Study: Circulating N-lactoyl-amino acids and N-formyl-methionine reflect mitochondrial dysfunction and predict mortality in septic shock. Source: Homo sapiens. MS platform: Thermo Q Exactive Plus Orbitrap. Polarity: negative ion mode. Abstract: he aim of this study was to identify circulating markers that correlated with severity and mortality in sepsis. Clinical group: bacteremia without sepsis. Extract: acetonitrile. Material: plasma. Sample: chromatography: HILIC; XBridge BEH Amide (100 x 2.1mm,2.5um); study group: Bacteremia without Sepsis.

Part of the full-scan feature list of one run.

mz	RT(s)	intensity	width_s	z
224.062	87	2.9e7	5	2
158.061	87	1.1e7	5	1
161.987	87	9.2e6	5	-
237.150	87	7.9e6	5	-
230.013	87	4.4e6	6	1
126.905	87	2.9e6	4	-
129.056	87	2.6e6	5	1
225.060	87	2.2e6	5	2
144.045	87	1.1e6	5	-
221.155	87	1.0e6	7	-
415.216	87	9.6e5	4	-
299.259	87	8.9e5	5	1
245.067	87	7.8e5	4	2
225.070	89	4.7e6	7	2
197.155	89	4.0e6	5	1
297.244	89	2.7e6	5	1
223.134	89	2.4e6	5	1
73.030	89	9.9e5	82	-
295.228	89	9.4e5	6	1
205.123	90	1.1e7	6	1
159.118	90	1.1e7	6	1
115.040	90	6.0e6	7	1
171.139	90	5.2e6	8	1
101.061	90	4.3e6	28	1
195.139	90	3.2e6	6	1
864.576	90	2.7e6	6	1
271.228	90	8.1e5	8	1
183.139	91	6.0e6	7	1
193.123	91	3.8e6	7	1
421.224	91	2.7e6	6	1
840.576	91	1.9e6	6	1
241.181	91	1.7e6	6	1
137.024	91	1.4e6	7	1
838.560	91	1.4e6	6	1
293.176	92	1.0e7	6	1
790.538	92	2.2e6	6	1
283.109	92	2.2e6	7	1
239.165	92	2.1e6	6	1
157.087	92	2.0e6	7	1
445.333	92	1.5e6	6	1
209.118	92	1.5e6	7	1
842.591	92	1.3e6	7	1
746.514	92	1.2e6	5	1
748.528	92	7.7e5	5	1
816.577	93	9.7e6	8	1
169.123	93	8.8e6	7	1
762.508	93	5.7e6	6	1
844.607	93	2.5e6	8	1
766.539	93	2.3e6	5	1
738.508	93	1.9e6	5	1
150.056	93	1.7e6	7	1
740.523	93	9.3e5	5	1
293.630	93	8.0e5	7	2
157.102	93	7.8e5	7	-
263.023	94	1.6e7	8	1
279.614	94	1.1e7	7	2
431.208	94	7.2e6	6	1
157.123	94	4.7e6	6	1
799.561	94	1.2e6	7	1
714.508	94	1.2e6	5	1
742.540	94	1.2e6	6	1
477.250	95	2.9e7	5	1
246.075	95	1.2e7	7	2
167.108	95	2.8e6	7	1
167.035	95	2.3e6	5	1
154.976	95	2.0e6	6	3
387.185	95	1.9e6	6	1
215.165	95	1.3e6	6	1
192.989	95	1.2e6	7	2
286.622	95	1.1e6	7	2
247.073	95	9.8e5	7	2
192.103	97	1.3e7	5	1
165.092	97	1.3e7	5	1
280.622	97	1.1e7	6	2
143.108	97	1.0e7	6	1
187.134	97	4.1e6	7	1
185.118	97	3.1e6	6	1
213.150	97	2.6e6	6	1
101.025	97	1.9e6	7	1
253.145	97	1.8e6	6	1
232.059	97	1.8e6	7	2
233.067	97	1.3e6	6	2
885.550	97	1.0e6	3	1
148.040	97	1.0e6	6	-
107.050	97	9.7e5	6	-
211.134	97	9.5e5	6	1
82.954	97	9.4e5	6	-
201.150	97	9.2e5	6	-
266.607	97	9.1e5	5	2
281.620	97	8.0e5	5	2
498.290	98	5.0e6	5	1
293.034	98	1.9e6	5	1
449.218	98	1.9e6	5	1
247.083	98	1.8e6	5	2
98.025	98	1.1e6	8	-
129.056	99	6.6e7	14	1
182.046	99	5.5e6	12	1
540.245	99	1.1e6	7	1
141.092	100	9.8e5	15	1
254.623	103	4.7e6	7	2
146.966	103	1.2e6	5	-
255.631	104	4.8e6	6	2
554.346	104	2.9e6	6	1
328.162	104	1.5e6	6	2
87.009	105	2.3e6	5	-
146.966	107	1.9e6	8	-
87.009	109	4.1e6	4	-
498.290	110	1.7e6	9	-
179.058	110	1.3e6	16	1
114.020	111	1.2e6	11	1
90.019	112	2.1e6	11	-
115.076	112	1.2e6	5	-
254.982	117	2.7e6	7	1
115.040	118	1.5e7	16	1
211.061	120	8.9e6	20	1
123.045	120	3.2e6	18	1
108.022	120	2.5e6	18	1
159.103	120	1.3e6	29	1
165.056	121	1.9e6	21	1
78.919	121	9.7e5	4	-
78.919	124	8.1e6	5	-
142.917	124	1.2e6	5	-
80.917	127	1.3e7	6	-
142.917	128	1.4e6	11	-
178.844	128	1.2e6	17	-
78.919	129	1.3e7	11	-
182.825	129	1.6e6	13	-
140.919	129	1.3e6	16	-
180.842	129	1.1e6	17	-
121.030	129	1.1e6	21	-
180.827	129	8.3e5	13	-
72.993	131	8.0e5	16	-
80.917	133	1.5e7	12	-
101.025	133	5.9e6	6	-
578.247	133	1.1e6	33	1
211.072	133	1.1e6	12	-
151.051	134	2.0e6	12	1
133.066	137	4.1e6	21	1
254.623	137	2.5e6	22	2
117.071	137	1.7e6	21	1
101.025	138	6.9e6	8	1
221.118	138	3.7e6	19	-
101.061	138	1.7e6	8	-
107.051	138	1.3e6	17	-
420.158	139	3.5e6	13	1
360.137	139	1.1e6	12	1
131.071	141	3.0e6	21	1
101.061	141	1.8e6	59	-
267.124	141	1.0e6	21	1
83.025	141	8.4e5	39	-
101.025	145	4.8e6	6	-
141.017	145	2.7e6	61	-
255.631	152	4.6e6	10	2
287.612	152	2.1e6	9	2
115.040	152	1.9e6	15	1
87.009	152	1.3e6	4	-
512.269	152	8.5e5	9	1
236.093	152	7.8e5	18	1
90.019	154	2.2e6	4	-
328.162	154	2.1e6	9	2
94.981	154	1.8e6	11	-
172.958	154	1.0e6	10	-
149.028	154	9.4e5	4	-
288.620	155	4.7e7	10	2
368.135	155	4.5e6	21	1
514.284	155	4.0e6	12	1
448.307	155	3.9e6	12	1
289.618	156	3.3e6	10	2
75.009	156	1.5e6	11	1
116.929	156	1.2e6	21	-
149.028	157	1.8e6	9	1
103.004	157	1.0e6	17	1
87.009	159	4.0e7	9	1
90.019	159	1.9e7	10	-
197.068	160	2.6e6	12	1
87.009	166	3.0e7	15	-
293.055	166	1.0e6	12	1
85.005	171	1.3e6	91	-
117.056	172	3.2e7	25	1
118.059	172	1.8e6	25	1
83.025	176	9.8e5	32	-
87.045	177	8.1e5	21	1
131.071	182	9.0e5	24	-
141.017	184	3.2e6	35	1
92.928	189	3.4e6	4	-
286.925	190	1.4e6	7	1
150.887	191	1.3e6	9	-
152.884	191	1.2e6	8	-
279.039	192	6.4e7	8	1
135.031	192	2.2e7	7	1
191.020	192	8.2e6	12	1
92.928	192	7.5e6	9	-
243.062	192	6.7e6	8	1
129.019	192	6.4e6	13	1
94.925	192	5.0e6	14	-
171.008	192	2.8e6	7	1
111.020	192	1.2e6	9	1
294.993	192	9.4e5	9	-
188.035	192	9.2e5	8	1
238.049	193	4.4e6	8	1
